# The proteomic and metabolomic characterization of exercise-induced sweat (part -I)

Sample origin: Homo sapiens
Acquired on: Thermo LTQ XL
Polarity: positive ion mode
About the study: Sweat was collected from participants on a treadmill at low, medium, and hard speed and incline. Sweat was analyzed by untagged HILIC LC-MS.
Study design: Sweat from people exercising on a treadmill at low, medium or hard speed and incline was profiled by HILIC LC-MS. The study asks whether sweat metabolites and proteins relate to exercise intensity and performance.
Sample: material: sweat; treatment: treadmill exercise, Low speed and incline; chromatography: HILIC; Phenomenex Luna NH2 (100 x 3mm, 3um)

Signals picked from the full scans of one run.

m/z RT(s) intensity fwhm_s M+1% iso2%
76.039 646 2.4e5 13 - -
150.058 647 1.9e5 5 - -
195.123 647 1.8e5 1 - -
116.070 647 7.4e5 6 - -
166.086 648 3.3e5 5 - -
186.871 649 2.1e5 2 - -
213.018 649 2.9e5 11 - -
168.016 649 2.8e5 5 - -
102.033 650 1.4e5 2 - -
167.013 650 5.4e6 11 - -
125.986 650 1.9e6 10 - -
255.944 650 3.1e5 6 - -
171.991 650 2.4e5 9 - -
72.081 653 1.7e5 1 - -
195.122 654 1.4e5 2 - -
139.119 654 2.7e5 2 - -
86.096 657 2.6e5 14 - -
124.100 658 2.1e5 3 - -
61.039 659 2.1e5 5 - -
186.874 659 2.5e5 1 - -
195.122 659 1.7e5 1 - -
168.016 660 2.5e5 2 - -
124.100 661 2.6e5 2 - -
86.096 661 2.1e5 3 - -
166.086 661 2.1e5 5 - -
195.123 662 1.5e5 1 - -
195.122 668 1.7e5 2 - -
61.039 669 2.8e5 11 - -
132.102 671 1.8e6 4 - -
139.119 671 6.8e5 2 - -
124.100 671 3.1e5 7 - -
76.039 671 2.6e5 17 - -
90.055 671 1.2e6 7 - -
186.852 671 1.7e5 1 - -
186.877 672 2.3e5 2 - -
86.096 672 3.1e5 10 - -
166.086 672 3.1e5 5 - -
186.884 674 2.3e5 1 - -
61.039 679 2.5e5 20 - -
124.100 679 3.0e5 8 - -
186.869 680 2.4e5 2 - -
166.087 680 1.7e5 1 - -
186.873 683 2.6e5 3 - -
186.879 685 2.5e5 1 - -
195.122 685 1.9e5 3 - -
83.060 689 1.5e5 1 - -
124.100 691 3.6e5 8 - -
139.119 691 7.5e5 3 - -
86.096 692 2.1e5 6 - -
195.123 694 2.1e5 4 - -
61.039 696 2.1e5 1 - -
60.057 698 5.6e5 58 - -
72.081 698 1.6e5 2 - -
73.076 698 1.8e5 7 - -
83.060 699 2.1e5 1 - -
115.086 699 2.8e5 4 - -
86.096 699 2.6e5 6 - -
166.086 700 2.4e5 2 - -
83.060 701 2.1e5 1 - -
94.062 702 2.1e5 3 - -
186.886 702 2.2e5 1 - -
83.060 703 1.7e5 1 - -
115.086 703 3.7e5 2 - -
61.039 704 5.0e5 4 - -
195.122 704 1.7e5 3 - -
186.871 705 2.6e5 5 - -
83.060 706 1.8e5 1 - -
186.880 708 3.5e5 2 - -
122.085 708 2.7e5 2 - -
92.110 710 2.1e5 3 - -
167.012 712 1.8e5 1 - -
118.086 713 1.2e6 21 - -
186.882 713 2.8e5 2 - -
92.110 716 3.0e5 3 - -
90.055 716 3.1e6 17 - -
132.102 716 2.1e6 22 - -
139.119 716 2.0e6 10 - -
124.100 716 9.4e5 4 - -
94.062 716 7.5e5 5 - -
122.084 716 7.4e5 13 - -
86.096 716 3.8e5 12 - -
166.086 717 4.1e5 19 - -
116.070 718 1.4e6 21 - -
150.058 719 2.4e5 17 - -
91.052 719 2.1e5 8 - -
93.065 720 1.8e5 2 - -
70.065 720 2.3e5 4 - -
72.081 720 2.1e5 2 - -
76.039 720 5.9e5 18 - -
92.110 722 2.0e5 3 - -
91.052 725 2.0e5 3 - -
70.065 727 2.8e5 6 - -
186.873 728 2.2e5 3 - -
120.065 729 2.0e5 2 - -
195.123 730 1.7e5 1 - -
83.060 731 2.1e5 2 - -
120.065 732 1.5e5 2 - -
73.076 733 1.8e5 1 - -
150.058 735 2.0e5 1 - -
72.081 735 1.4e5 4 - -
186.897 736 1.8e5 1 - -
195.122 736 2.4e5 4 - -
166.086 737 2.3e5 7 - -
186.868 737 2.3e5 2 - -
70.065 738 2.5e5 26 - -
86.096 739 2.3e5 9 - -
87.092 740 1.8e5 3 - -
76.039 741 1.5e5 1 - -
87.091 741 1.3e5 3 - -
73.076 742 1.7e5 2 - -
94.062 744 1.6e5 3 - -
76.039 745 2.3e5 3 - -
186.865 745 2.6e5 1 - -
186.884 747 2.3e5 4 - -
76.039 749 1.3e5 1 - -
86.096 750 1.7e5 5 - -
87.092 752 1.7e5 2 - -
186.881 753 1.7e5 1 - -
76.039 753 2.0e5 3 - -
87.091 753 1.7e5 1 - -
74.060 754 3.3e5 29 - -
186.877 755 2.3e5 2 - -
195.122 755 2.2e5 3 - -
86.096 755 1.8e5 5 - -
70.065 758 2.0e5 4 - -
186.879 759 2.2e5 2 - -
139.119 759 1.9e5 4 - -
73.076 761 1.7e5 2 - -
102.128 761 1.5e5 1 - -
87.092 761 2.4e5 3 - -
75.099 761 1.8e5 2 - -
86.096 762 1.4e5 3 - -
84.080 763 1.3e5 1 - -
186.878 764 2.2e5 2 - -
70.065 764 2.0e5 12 - -
75.100 764 1.8e5 2 - -
83.060 764 1.6e5 1 - -
102.127 764 1.4e5 1 - -
186.881 766 2.0e5 2 - -
72.081 766 1.3e5 5 - -
86.096 767 2.0e5 3 - -
87.091 767 1.8e5 15 - -
139.119 768 1.4e5 3 - -
75.100 769 2.2e5 15 - -
122.084 769 2.1e5 5 - -
90.092 770 1.5e5 2 - -
79.990 773 1.8e5 4 - -
139.119 773 1.8e5 2 - -
195.122 774 2.6e5 28 - -
90.091 775 1.7e5 3 - -
139.118 775 1.3e5 1 - -
90.091 780 1.3e5 2 - -
86.096 781 1.8e5 24 - -
87.091 782 1.5e5 3 - -
139.119 782 1.5e5 2 - -
90.091 782 1.4e5 4 - -
75.100 783 1.5e5 6 - -
139.119 785 1.4e5 4 - -
122.084 785 1.7e5 3 - -
83.060 785 1.3e5 2 - -
186.881 788 1.7e5 2 - -
72.080 788 1.5e5 3 - -
87.091 790 1.6e5 3 - -
124.087 791 1.9e5 2 - -
79.989 791 1.6e5 4 - -
70.065 791 1.7e5 19 - -
122.084 792 1.7e5 4 - -
75.100 792 1.8e5 8 - -
122.084 794 1.6e5 5 - -
86.096 795 1.6e5 4 - -
90.091 798 1.6e5 5 - -
124.087 799 1.5e5 4 - -
75.100 801 1.8e5 19 - -
87.092 801 1.4e5 1 - -
70.065 802 1.7e5 4 - -
87.091 803 1.8e5 6 - -
124.087 803 1.8e5 16 - -
84.080 804 1.3e5 6 - -
86.096 805 1.6e5 11 - -
186.887 805 1.3e5 1 - -
79.989 806 1.5e5 3 - -
90.091 809 1.7e5 10 - -
186.860 811 1.9e5 2 - -
122.084 811 1.4e5 2 - -
79.989 815 1.9e5 6 - -
87.091 815 1.7e5 3 - -
186.859 817 1.5e5 2 - -
186.889 818 1.6e5 1 - -
124.087 818 1.5e5 3 - -
186.871 819 1.9e5 2 - -
75.099 820 1.6e5 8 - -
83.060 821 1.5e5 3 - -
186.860 828 1.6e5 1 - -
86.096 833 1.6e5 5 - -
75.100 836 1.4e5 6 - -
124.087 837 1.9e5 54 - -
86.096 838 1.6e5 7 - -
75.100 841 1.4e5 5 - -
86.096 844 1.4e5 4 - -
83.060 847 1.8e5 3 - -
